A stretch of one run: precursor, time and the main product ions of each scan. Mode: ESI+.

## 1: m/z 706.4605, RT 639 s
Product m/z, rel_int
200.9521, 169
211.0899, 119
216.9231, 119
226.9514, 999
227.9593, 139
237.1112, 288
253.1077, 112
293.1258, 141
294.9379, 135
323.1520, 133
336.9322, 242
362.9260, 210
404.9160, 201
430.9154, 474
489.2385, 139
498.8322, 130
663.4586, 144
703.3417, 306
703.4151, 751
703.5667, 174
704.4067, 391
704.6187, 135

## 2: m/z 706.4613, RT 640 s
Product m/z, rel_int
123.0427, 229
137.0594, 121
197.0816, 127
200.9495, 274
216.9220, 125
226.9523, 999
251.1246, 176
276.1611, 141
293.1351, 153
294.9406, 149
336.9278, 269
362.9287, 390
365.1581, 133
367.1730, 228
404.9155, 122
430.9120, 438
703.4096, 401
703.5638, 245
704.3478, 155
704.4035, 234
704.5161, 147
704.5590, 176

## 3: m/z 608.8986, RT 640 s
Product m/z, rel_int
109.1027, 53
123.0409, 131
158.9635, 102
165.0539, 83
179.0694, 45
181.0819, 83
200.9512, 999
208.8894, 47
221.1106, 70
223.0925, 76
226.9549, 130
235.1304, 107
253.1014, 58
271.1151, 46
336.9209, 47
339.1460, 44
351.1763, 60
353.1909, 58
359.1572, 43
363.2136, 51
381.1577, 46
606.4312, 44

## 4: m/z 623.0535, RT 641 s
Product m/z, rel_int
123.0438, 137
158.9709, 75
200.9523, 131
216.9215, 233
218.9182, 104
226.9517, 390
235.1311, 153
293.1323, 77
293.1727, 73
295.1437, 144
331.9612, 88
383.1735, 74
393.9649, 75
415.9753, 128
455.9935, 102
475.9908, 130
477.9904, 330
540.0071, 999
541.0099, 73
558.0190, 273
602.0217, 73
621.4218, 78

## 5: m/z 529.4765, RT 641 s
Product m/z, rel_int
64.9775, 237
83.0602, 223
90.9763, 999
121.0625, 237
123.0432, 487
137.0593, 223
158.9628, 923
179.0678, 226
181.0775, 237
191.0790, 202
200.9521, 790
209.0798, 202
267.1332, 205
309.1347, 205
527.4409, 511

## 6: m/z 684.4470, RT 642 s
Product m/z, rel_int
163.0720, 163
216.9235, 856
225.0847, 163
226.9523, 999
255.1172, 147
284.9106, 212
286.9039, 142
295.1518, 229
309.1629, 166
311.1423, 186
323.1500, 210
341.0250, 140
342.8693, 171
352.8934, 362
354.8920, 178
381.1923, 156
410.8532, 210
412.8539, 178
420.8825, 154
479.2626, 149
681.3609, 373
681.5137, 142

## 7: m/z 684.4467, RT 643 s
Product m/z, rel_int
164.0761, 192
177.0867, 187
179.0702, 192
193.0815, 182
216.9216, 711
226.9528, 999
237.1060, 250
253.1047, 290
267.1200, 250
295.1511, 192
309.1350, 204
347.1505, 184
352.8982, 189
353.1598, 252
367.1663, 288
367.2055, 285
409.2227, 245
410.8521, 444
412.8531, 449
420.8826, 189
681.3443, 177
681.5244, 242

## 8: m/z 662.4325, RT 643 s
Product m/z, rel_int
123.0412, 294
197.0786, 203
207.1071, 119
211.0903, 148
226.9490, 999
238.1210, 152
267.0804, 146
291.1582, 160
309.1306, 125
325.0217, 150
327.1739, 158
331.1622, 195
336.9253, 253
362.9242, 134
363.2146, 185
413.1100, 123
430.9138, 134
497.3184, 123
659.3403, 131
659.5006, 288
660.3488, 146
660.5081, 247

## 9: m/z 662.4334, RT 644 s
Product m/z, rel_int
90.9772, 234
124.0479, 228
147.0061, 279
195.0995, 252
216.9240, 210
226.9518, 999
231.0648, 249
278.1414, 210
320.8672, 279
326.9015, 264
336.9290, 328
362.9262, 380
367.1726, 434
381.2028, 243
495.2262, 225
601.5228, 295
607.3879, 255
659.2927, 249
659.3582, 310
659.4025, 237
659.5144, 440
659.5662, 252

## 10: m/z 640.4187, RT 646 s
Product m/z, rel_int
123.0395, 409
186.9957, 245
197.0807, 207
200.9512, 999
209.1147, 193
216.9245, 196
226.9515, 917
237.1103, 324
237.1459, 254
239.0908, 280
251.1261, 374
283.1227, 199
295.1499, 356
307.1472, 210
325.1273, 199
336.9304, 356
351.1808, 371
367.1709, 240
378.8199, 242
397.1952, 199
637.2822, 201
637.3453, 459

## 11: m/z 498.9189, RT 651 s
Product m/z, rel_int
90.9767, 295
123.0404, 74
137.0556, 51
158.9636, 696
159.9657, 46
179.0649, 51
181.0829, 46
193.0847, 76
197.0782, 56
221.1148, 77
223.0948, 62
226.9515, 999
227.9560, 91
237.1075, 49
251.0967, 41
252.8860, 48
253.1095, 82
299.1053, 42
327.1450, 45
362.9288, 47
497.2359, 143
497.2760, 90

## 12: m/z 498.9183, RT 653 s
Product m/z, rel_int
90.9764, 143
123.0407, 140
137.0573, 45
158.9633, 357
181.0809, 38
195.0962, 36
197.0787, 91
209.0783, 47
226.9523, 999
251.1238, 72
252.8729, 53
253.1022, 53
271.1080, 44
277.1428, 42
293.1317, 61
295.1608, 53
362.9280, 50
367.1775, 53
423.1963, 53
496.2950, 43
497.2353, 72
497.2708, 66

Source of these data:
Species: Homo sapiens
MS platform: maXis
Material: feces
Clinical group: ulcerative colitis
Data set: IBD 200 Human Fecal and Serum Samples 020520
Repository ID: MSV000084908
